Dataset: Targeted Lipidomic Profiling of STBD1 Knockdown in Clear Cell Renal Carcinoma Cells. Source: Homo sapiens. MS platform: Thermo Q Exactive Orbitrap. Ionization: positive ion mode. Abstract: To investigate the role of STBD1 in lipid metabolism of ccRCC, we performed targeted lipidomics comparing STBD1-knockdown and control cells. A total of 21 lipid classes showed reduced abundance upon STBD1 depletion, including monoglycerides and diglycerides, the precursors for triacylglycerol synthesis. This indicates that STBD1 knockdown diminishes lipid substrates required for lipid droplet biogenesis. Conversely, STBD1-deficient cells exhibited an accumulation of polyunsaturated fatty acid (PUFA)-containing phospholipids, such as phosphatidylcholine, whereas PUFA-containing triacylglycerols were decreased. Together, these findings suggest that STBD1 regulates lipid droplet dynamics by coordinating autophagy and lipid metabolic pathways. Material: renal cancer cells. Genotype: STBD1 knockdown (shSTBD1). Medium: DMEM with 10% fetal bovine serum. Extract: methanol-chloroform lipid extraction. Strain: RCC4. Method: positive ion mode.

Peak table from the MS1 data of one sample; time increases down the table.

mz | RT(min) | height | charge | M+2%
281.211 | 10.37 | 4.2e4 | - | -
284.295 | 10.37 | 4.2e4 | - | -
738.650 | 10.37 | 2.4e4 | - | -
796.525 | 10.40 | 3.5e5 | 1 | -
1454.096 | 10.40 | 2.7e5 | 1 | 36
781.592 | 10.40 | 2.6e5 | - | -
593.635 | 10.40 | 1.9e5 | - | -
1504.108 | 10.40 | 1.3e5 | 1 | 79
484.282 | 10.40 | 1.1e5 | - | -
853.679 | 10.40 | 1.1e5 | 1 | -
1520.134 | 10.40 | 1.0e5 | 1 | -
806.607 | 10.40 | 1.0e5 | - | -
502.293 | 10.40 | 9.9e4 | - | -
1531.129 | 10.40 | 8.7e4 | - | -
780.551 | 10.40 | 8.5e4 | 1 | -
1430.092 | 10.40 | 7.3e4 | - | -
1502.093 | 10.40 | 7.0e4 | - | -
1546.144 | 10.40 | 6.7e4 | 1 | -
1496.134 | 10.40 | 6.6e4 | - | -
392.291 | 10.40 | 6.6e4 | - | -
1526.089 | 10.40 | 6.5e4 | - | -
490.447 | 10.40 | 5.9e4 | - | -
300.145 | 10.40 | 5.8e4 | - | -
283.263 | 10.40 | 4.1e4 | - | -
428.385 | 10.40 | 3.6e4 | - | -
213.112 | 10.40 | 2.8e4 | - | -
1470.029 | 10.40 | 2.8e4 | - | -
550.629 | 10.42 | 5.8e5 | 1 | -
750.538 | 10.42 | 4.2e5 | 1 | -
940.671 | 10.42 | 3.7e5 | 1 | -
966.687 | 10.42 | 2.5e5 | 1 | -
918.688 | 10.42 | 1.7e5 | 1 | -
430.426 | 10.42 | 1.4e5 | - | -
859.846 | 10.42 | 1.1e5 | - | -
1480.111 | 10.42 | 1.1e5 | 1 | -
864.512 | 10.42 | 1.0e5 | 1 | -
510.525 | 10.42 | 1.0e5 | - | -
637.556 | 10.42 | 6.3e4 | - | -
587.540 | 10.42 | 6.1e4 | - | -
502.317 | 10.42 | 4.9e4 | - | -
829.681 | 10.42 | 4.5e4 | - | -
474.285 | 10.42 | 4.5e4 | - | -
858.493 | 10.42 | 4.2e4 | - | -
483.409 | 10.42 | 3.8e4 | - | -
488.301 | 10.42 | 3.6e4 | - | -
932.497 | 10.42 | 3.3e4 | - | -
678.544 | 10.45 | 2.6e5 | 1 | -
912.646 | 10.45 | 2.1e5 | 1 | 21
772.527 | 10.45 | 1.8e5 | 1 | -
822.540 | 10.45 | 1.7e5 | 1 | -
659.598 | 10.45 | 1.5e5 | 1 | -
853.836 | 10.45 | 5.2e4 | - | -
565.640 | 10.45 | 4.2e4 | - | -
840.515 | 10.45 | 4.0e4 | - | -
249.185 | 10.45 | 3.5e4 | - | -
564.469 | 10.47 | 1.8e5 | - | -
1251.832 | 10.47 | 8.2e4 | - | -
886.630 | 10.50 | 4.1e5 | 1 | -
807.636 | 10.50 | 2.0e5 | 1 | -
789.804 | 10.50 | 1.2e5 | - | -
697.697 | 10.50 | 1.1e5 | - | -
725.561 | 10.50 | 8.2e4 | - | -
862.592 | 10.50 | 8.1e4 | - | -
787.659 | 10.50 | 6.5e4 | - | -
407.333 | 10.50 | 5.1e4 | - | -
226.951 | 10.50 | 4.0e4 | - | -
589.481 | 10.53 | 5.9e5 | 1 | 9
636.677 | 10.53 | 2.5e5 | 1 | -
781.622 | 10.53 | 2.2e5 | - | -
748.523 | 10.53 | 1.3e5 | - | -
639.497 | 10.53 | 1.1e5 | - | -
605.455 | 10.53 | 7.0e4 | - | -
252.204 | 10.53 | 3.4e4 | - | -
759.638 | 10.55 | 5.0e5 | 1 | 19
726.541 | 10.55 | 4.2e5 | 1 | -
852.570 | 10.55 | 3.7e5 | 1 | -
992.700 | 10.55 | 3.3e5 | 1 | -
665.510 | 10.55 | 2.1e5 | - | -
970.721 | 10.55 | 1.6e5 | 1 | -
563.540 | 10.55 | 1.2e5 | 1 | -
842.544 | 10.55 | 1.1e5 | - | -
799.544 | 10.55 | 7.4e4 | - | -
762.543 | 10.55 | 7.3e4 | - | -
413.266 | 10.55 | 6.1e4 | - | -
341.232 | 10.55 | 5.4e4 | - | -
776.556 | 10.58 | 3.8e5 | - | -
660.557 | 10.58 | 1.4e5 | - | -
554.551 | 10.58 | 1.2e5 | - | -
840.575 | 10.58 | 1.1e5 | 1 | -
665.536 | 10.58 | 9.5e4 | - | -
1536.130 | 10.58 | 7.1e4 | - | -
1561.132 | 10.58 | 6.8e4 | - | -
298.246 | 10.58 | 4.5e4 | - | -
730.574 | 10.60 | 6.7e5 | 1 | -
788.676 | 10.60 | 3.5e5 | - | -
524.540 | 10.60 | 2.2e5 | - | -
1572.192 | 10.60 | 1.7e5 | 1 | 77
798.092 | 10.60 | 1.6e5 | 2 | -
802.572 | 10.60 | 1.5e5 | - | -
846.670 | 10.60 | 1.3e5 | - | -
1564.163 | 10.60 | 1.3e5 | - | -
1586.145 | 10.60 | 7.3e4 | - | -
569.463 | 10.60 | 6.8e4 | - | -
1535.217 | 10.60 | 6.3e4 | - | -
658.510 | 10.60 | 4.6e4 | - | -
766.538 | 10.60 | 4.1e4 | - | -
234.222 | 10.60 | 3.4e4 | - | -
797.589 | 10.63 | 5.3e5 | 1 | 10
758.606 | 10.63 | 4.6e5 | 1 | -
895.577 | 10.63 | 2.9e5 | 1 | 24
1550.215 | 10.63 | 1.7e5 | 1 | -
784.620 | 10.63 | 1.2e5 | - | -
866.590 | 10.63 | 8.2e4 | - | -
255.195 | 10.63 | 6.5e4 | - | -
940.557 | 10.63 | 6.5e4 | - | -
849.618 | 10.63 | 5.8e4 | - | -
770.570 | 10.66 | 6.9e5 | 1 | -
833.651 | 10.66 | 4.2e5 | 1 | 16
1602.241 | 10.66 | 3.2e5 | 1 | -
1624.225 | 10.66 | 3.1e5 | 1 | 62
1204.404 | 10.66 | 3.1e5 | 2 | -
1217.412 | 10.66 | 2.1e5 | 2 | -
1191.394 | 10.66 | 1.7e5 | 2 | -
1538.147 | 10.66 | 1.4e5 | 1 | -
917.684 | 10.66 | 1.1e5 | - | -
468.390 | 10.66 | 1.0e5 | - | -
413.786 | 10.66 | 6.0e4 | - | -
237.221 | 10.66 | 5.3e4 | - | -
227.128 | 10.66 | 4.8e4 | - | -
852.650 | 10.66 | 4.7e4 | - | -
776.593 | 10.66 | 4.1e4 | - | -
228.232 | 10.66 | 3.8e4 | - | -
522.565 | 10.68 | 6.3e5 | - | -
785.654 | 10.68 | 6.2e5 | 1 | -
1336.223 | 10.68 | 2.9e5 | - | -
852.590 | 10.68 | 2.1e5 | 1 | 32
894.569 | 10.68 | 1.5e5 | - | -
1014.559 | 10.68 | 1.2e5 | 1 | -
916.678 | 10.68 | 9.2e4 | - | -
815.677 | 10.68 | 9.2e4 | - | -
241.180 | 10.68 | 7.5e4 | - | -
395.907 | 10.68 | 7.1e4 | - | -
313.237 | 10.68 | 7.0e4 | - | -
600.468 | 10.68 | 6.5e4 | - | -
281.247 | 10.68 | 5.4e4 | - | -
227.200 | 10.68 | 5.2e4 | - | -
868.558 | 10.71 | 4.8e5 | 1 | -
904.602 | 10.71 | 3.4e5 | 1 | 15
946.574 | 10.71 | 2.3e5 | 1 | -
1185.045 | 10.71 | 1.8e5 | - | -
872.568 | 10.71 | 1.3e5 | - | -
848.615 | 10.71 | 1.2e5 | - | -
936.544 | 10.71 | 1.1e5 | - | -
1187.053 | 10.71 | 9.9e4 | - | -
620.598 | 10.71 | 8.6e4 | - | -
584.472 | 10.71 | 8.0e4 | - | -
930.551 | 10.71 | 7.9e4 | - | -
488.395 | 10.71 | 6.1e4 | - | -
394.353 | 10.71 | 4.7e4 | - | -
823.606 | 10.73 | 5.3e5 | 2 | -
822.662 | 10.73 | 3.5e5 | 1 | -
804.590 | 10.73 | 2.5e5 | 1 | -
844.644 | 10.73 | 1.9e5 | - | -
756.552 | 10.73 | 3.9e4 | - | -
822.602 | 10.76 | 4.9e5 | - | -
604.507 | 10.76 | 1.6e5 | - | -
1376.145 | 10.76 | 1.4e5 | 1 | -
829.798 | 10.76 | 8.7e4 | 1 | -
715.720 | 10.76 | 7.0e4 | - | -
569.964 | 10.76 | 6.5e4 | - | -
850.557 | 10.76 | 4.9e4 | - | -
692.560 | 10.76 | 4.0e4 | - | -
615.497 | 10.79 | 4.1e5 | 1 | -
579.619 | 10.79 | 2.9e5 | - | -
631.470 | 10.79 | 7.8e4 | - | -
288.922 | 10.79 | 6.1e4 | - | -
610.541 | 10.79 | 5.4e4 | - | -
540.536 | 10.79 | 3.4e4 | - | -
742.536 | 10.81 | 1.6e5 | - | -
800.647 | 10.81 | 1.3e5 | - | -
968.701 | 10.81 | 7.4e4 | - | -
686.440 | 10.81 | 7.1e4 | - | -
579.535 | 10.81 | 6.9e4 | - | -
226.951 | 10.81 | 4.8e4 | - | -
699.554 | 10.84 | 2.8e5 | 1 | -
942.687 | 10.84 | 1.3e5 | - | -
912.647 | 10.84 | 3.9e4 | - | -
243.123 | 10.84 | 3.4e4 | - | -
756.635 | 10.87 | 4.8e5 | 1 | -
641.512 | 10.87 | 3.4e5 | 1 | -
782.604 | 10.87 | 3.0e5 | 1 | -
820.621 | 10.87 | 2.7e5 | 1 | -
622.662 | 10.87 | 2.0e5 | 1 | -
782.651 | 10.87 | 1.8e5 | - | -
819.288 | 10.87 | 1.4e5 | - | -
636.557 | 10.87 | 1.2e5 | 1 | -
1141.223 | 10.87 | 9.8e4 | - | -
764.641 | 10.87 | 9.0e4 | - | -
657.486 | 10.87 | 8.0e4 | - | -
764.775 | 10.87 | 6.1e4 | - | -
657.235 | 10.87 | 5.7e4 | - | -
690.544 | 10.87 | 4.6e4 | - | -
217.195 | 10.87 | 2.6e4 | - | -
738.624 | 10.89 | 2.4e5 | 1 | -
776.559 | 10.89 | 2.0e5 | - | -
786.638 | 10.89 | 1.5e5 | 1 | -
1359.851 | 10.89 | 1.5e5 | 1 | -
1578.144 | 10.89 | 1.4e5 | 1 | 57
366.140 | 10.89 | 8.3e4 | - | -
731.520 | 10.89 | 7.5e4 | 2 | -
926.510 | 10.89 | 7.1e4 | - | -
509.577 | 10.89 | 6.3e4 | - | -
1291.859 | 10.89 | 5.6e4 | - | -
859.846 | 10.89 | 4.4e4 | - | -
703.576 | 10.89 | 4.0e4 | - | -
271.190 | 10.89 | 3.0e4 | - | -
1514.115 | 10.92 | 5.3e5 | 1 | 52
776.618 | 10.92 | 3.8e5 | 1 | -
1536.098 | 10.92 | 2.9e5 | 1 | 51
847.690 | 10.92 | 2.6e5 | 1 | -
677.692 | 10.92 | 2.5e5 | 1 | -
1558.078 | 10.92 | 2.5e5 | 1 | 42
846.636 | 10.92 | 2.4e5 | 1 | -
824.654 | 10.92 | 2.4e5 | 1 | -
1556.164 | 10.92 | 2.3e5 | 1 | 31
784.527 | 10.92 | 1.8e5 | 1 | -
1534.180 | 10.92 | 1.4e5 | 1 | -
665.510 | 10.92 | 1.3e5 | - | -
574.556 | 10.92 | 1.2e5 | - | -
809.652 | 10.92 | 1.1e5 | - | -
631.566 | 10.92 | 1.1e5 | 1 | -
1518.147 | 10.92 | 1.0e5 | 1 | -
640.566 | 10.92 | 9.9e4 | 1 | -
395.406 | 10.92 | 9.9e4 | - | -
1582.177 | 10.92 | 8.3e4 | 1 | -
660.557 | 10.92 | 7.9e4 | - | -
490.447 | 10.92 | 5.8e4 | - | -
868.619 | 10.92 | 5.4e4 | - | -
1604.160 | 10.92 | 5.3e4 | 1 | -
830.522 | 10.92 | 5.3e4 | - | -
681.485 | 10.92 | 4.8e4 | - | -
610.185 | 10.92 | 4.5e4 | - | -
571.462 | 10.92 | 4.0e4 | - | -
328.256 | 10.92 | 3.9e4 | - | -
920.493 | 10.92 | 3.1e4 | - | -
716.560 | 10.94 | 6.4e5 | 1 | -
787.670 | 10.94 | 3.6e5 | - | -
980.702 | 10.94 | 3.4e5 | 1 | -
761.654 | 10.94 | 3.3e5 | 1 | -
794.567 | 10.94 | 3.1e5 | 1 | -
862.631 | 10.94 | 2.6e5 | 1 | -
858.522 | 10.94 | 2.4e5 | 1 | -
614.549 | 10.94 | 2.4e5 | 1 | -
958.719 | 10.94 | 1.6e5 | - | -
738.542 | 10.94 | 1.2e5 | - | -
746.514 | 10.94 | 1.1e5 | - | -
290.269 | 10.94 | 1.1e5 | - | -
751.563 | 10.94 | 9.8e4 | - | -
563.443 | 10.94 | 7.9e4 | - | -
994.717 | 10.94 | 7.6e4 | - | -
806.606 | 10.94 | 7.3e4 | - | -
369.352 | 10.94 | 7.3e4 | - | -
707.799 | 10.94 | 6.6e4 | - | -
1562.111 | 10.94 | 6.0e4 | - | -
665.534 | 10.94 | 5.4e4 | - | -
302.305 | 10.94 | 5.1e4 | - | -
806.568 | 10.94 | 4.3e4 | - | -
246.243 | 10.94 | 4.2e4 | - | -
765.776 | 10.94 | 3.8e4 | - | -
799.544 | 10.94 | 3.2e4 | - | -
916.480 | 10.94 | 3.0e4 | - | -
694.497 | 10.94 | 2.9e4 | - | -
808.667 | 10.97 | 3.6e5 | 1 | -
632.635 | 10.97 | 2.6e5 | 1 | -
812.702 | 10.97 | 2.3e5 | - | -
794.687 | 10.97 | 1.7e5 | - | -
783.637 | 10.97 | 1.4e5 | - | -
790.657 | 10.97 | 1.3e5 | 1 | -
1248.842 | 10.97 | 1.0e5 | - | -
816.550 | 10.97 | 9.1e4 | 1 | -
535.593 | 10.97 | 9.1e4 | - | -
650.645 | 10.97 | 8.9e4 | 1 | -
974.752 | 10.97 | 8.3e4 | - | -
852.505 | 10.97 | 7.9e4 | - | -
848.493 | 10.97 | 6.9e4 | - | -
274.092 | 10.97 | 5.5e4 | - | -
536.444 | 10.97 | 4.2e4 | - | -
280.235 | 10.97 | 3.1e4 | - | -
1309.813 | 11.00 | 1.4e5 | 1 | -
536.614 | 11.00 | 7.6e4 | - | -
733.752 | 11.00 | 6.8e4 | - | -
647.502 | 11.00 | 6.1e4 | - | -
927.516 | 11.00 | 4.6e4 | - | -
612.593 | 11.00 | 3.0e4 | - | -
994.497 | 11.00 | 3.0e4 | - | -
662.693 | 11.02 | 1.8e5 | 1 | -
739.572 | 11.02 | 9.9e4 | - | -
561.609 | 11.02 | 9.9e4 | - | -
884.539 | 11.02 | 3.1e4 | - | -
623.645 | 11.05 | 1.7e5 | - | -
673.517 | 11.05 | 5.5e4 | - | -
733.727 | 11.05 | 4.6e4 | - | -
799.671 | 11.08 | 2.9e5 | 1 | 17
599.492 | 11.08 | 1.7e5 | 2 | -
821.655 | 11.08 | 1.0e5 | - | -
221.154 | 11.08 | 2.3e4 | - | -
626.515 | 11.10 | 6.4e5 | 1 | 9
609.535 | 11.10 | 4.6e5 | - | -
1198.093 | 11.10 | 3.4e5 | 1 | -
806.820 | 11.10 | 1.9e5 | 1 | 15
732.746 | 11.10 | 1.8e5 | - | -
848.654 | 11.10 | 1.7e5 | 1 | -
605.586 | 11.10 | 1.5e5 | - | -
866.665 | 11.10 | 1.5e5 | 1 | -
678.528 | 11.10 | 1.3e5 | 1 | -
813.686 | 11.10 | 1.3e5 | 1 | -
1197.798 | 11.10 | 1.0e5 | 1 | 27
299.258 | 11.10 | 7.8e4 | - | -
668.499 | 11.10 | 7.4e4 | - | -
403.914 | 11.10 | 3.3e4 | - | -
438.198 | 11.10 | 3.1e4 | - | -
430.914 | 11.10 | 3.1e4 | - | -
779.578 | 11.10 | 2.5e4 | - | -
424.897 | 11.10 | 2.5e4 | - | -
603.497 | 11.13 | 3.0e5 | 1 | -
667.528 | 11.13 | 2.3e5 | 1 | -
662.573 | 11.13 | 5.4e4 | - | -
773.655 | 11.13 | 5.1e4 | - | -
350.267 | 11.13 | 4.9e4 | - | -
362.927 | 11.13 | 3.4e4 | - | -
437.435 | 11.13 | 2.9e4 | - | -
828.802 | 11.13 | 2.7e4 | - | -
858.625 | 11.13 | 2.3e4 | - | -
798.601 | 11.16 | 1.8e5 | 1 | -
683.502 | 11.16 | 3.7e4 | - | -
705.735 | 11.16 | 3.2e4 | - | -
420.885 | 11.16 | 2.2e4 | - | -
649.517 | 11.18 | 4.3e5 | 1 | -
666.580 | 11.18 | 4.2e5 | 1 | -
780.591 | 11.18 | 3.0e5 | 1 | -
565.568 | 11.18 | 1.6e5 | 1 | -
629.513 | 11.18 | 1.5e5 | 1 | -
933.692 | 11.18 | 1.0e5 | 1 | -
666.640 | 11.18 | 9.4e4 | - | -
587.550 | 11.18 | 9.2e4 | - | -
626.588 | 11.18 | 9.1e4 | - | -
804.591 | 11.18 | 8.7e4 | 1 | -
644.599 | 11.18 | 7.7e4 | - | -
776.772 | 11.18 | 7.7e4 | 1 | -
666.687 | 11.18 | 7.5e4 | - | -
835.668 | 11.18 | 7.2e4 | 1 | -
870.634 | 11.18 | 6.2e4 | 1 | -
661.615 | 11.18 | 5.9e4 | - | -
824.557 | 11.18 | 3.5e4 | - | -
385.295 | 11.18 | 2.3e4 | - | -
802.633 | 11.21 | 6.8e5 | 1 | -
794.604 | 11.21 | 4.5e5 | 1 | -
828.649 | 11.21 | 3.1e5 | 1 | -
1116.779 | 11.21 | 2.9e5 | 1 | 21
630.619 | 11.21 | 2.6e5 | 1 | -
824.615 | 11.21 | 2.2e5 | 1 | 17
1470.943 | 11.21 | 1.9e5 | 1 | -
1492.926 | 11.21 | 1.4e5 | 1 | -
648.630 | 11.21 | 1.2e5 | - | -
850.630 | 11.21 | 1.0e5 | 1 | -
1224.759 | 11.21 | 9.7e4 | 1 | -
1214.729 | 11.21 | 8.9e4 | 1 | -
665.491 | 11.21 | 7.1e4 | - | -
675.533 | 11.21 | 5.6e4 | - | -
888.647 | 11.21 | 5.3e4 | 1 | -
972.735 | 11.21 | 5.3e4 | - | -
644.562 | 11.21 | 4.2e4 | - | -
892.604 | 11.21 | 4.0e4 | - | -
791.565 | 11.21 | 3.9e4 | - | -
616.565 | 11.21 | 3.8e4 | - | -
821.622 | 11.21 | 3.0e4 | - | -
850.558 | 11.21 | 2.5e4 | - | -
754.575 | 11.24 | 3.5e5 | - | -
660.678 | 11.24 | 8.4e4 | 1 | -
623.618 | 11.24 | 2.9e4 | - | -
806.648 | 11.26 | 6.0e5 | 1 | 15
1130.755 | 11.26 | 4.2e5 | 1 | 26
1108.773 | 11.26 | 3.6e5 | 1 | 26
758.651 | 11.26 | 2.7e5 | 1 | -
784.667 | 11.26 | 2.1e5 | 1 | -
536.614 | 11.26 | 1.5e5 | - | -
1090.763 | 11.26 | 5.8e4 | - | -
604.604 | 11.26 | 5.4e4 | - | -
660.591 | 11.26 | 4.0e4 | - | -
862.592 | 11.26 | 3.1e4 | - | -
1267.864 | 11.29 | 1.9e5 | 1 | -
1289.846 | 11.29 | 1.2e5 | 1 | -
717.566 | 11.29 | 1.1e5 | - | -
848.617 | 11.29 | 4.9e4 | - | -
440.217 | 11.29 | 2.5e4 | - | -
828.590 | 11.32 | 2.0e5 | 1 | -
731.715 | 11.32 | 1.8e5 | 1 | -
850.571 | 11.32 | 1.2e5 | 1 | -
713.704 | 11.32 | 6.1e4 | - | -
715.719 | 11.32 | 5.5e4 | - | -
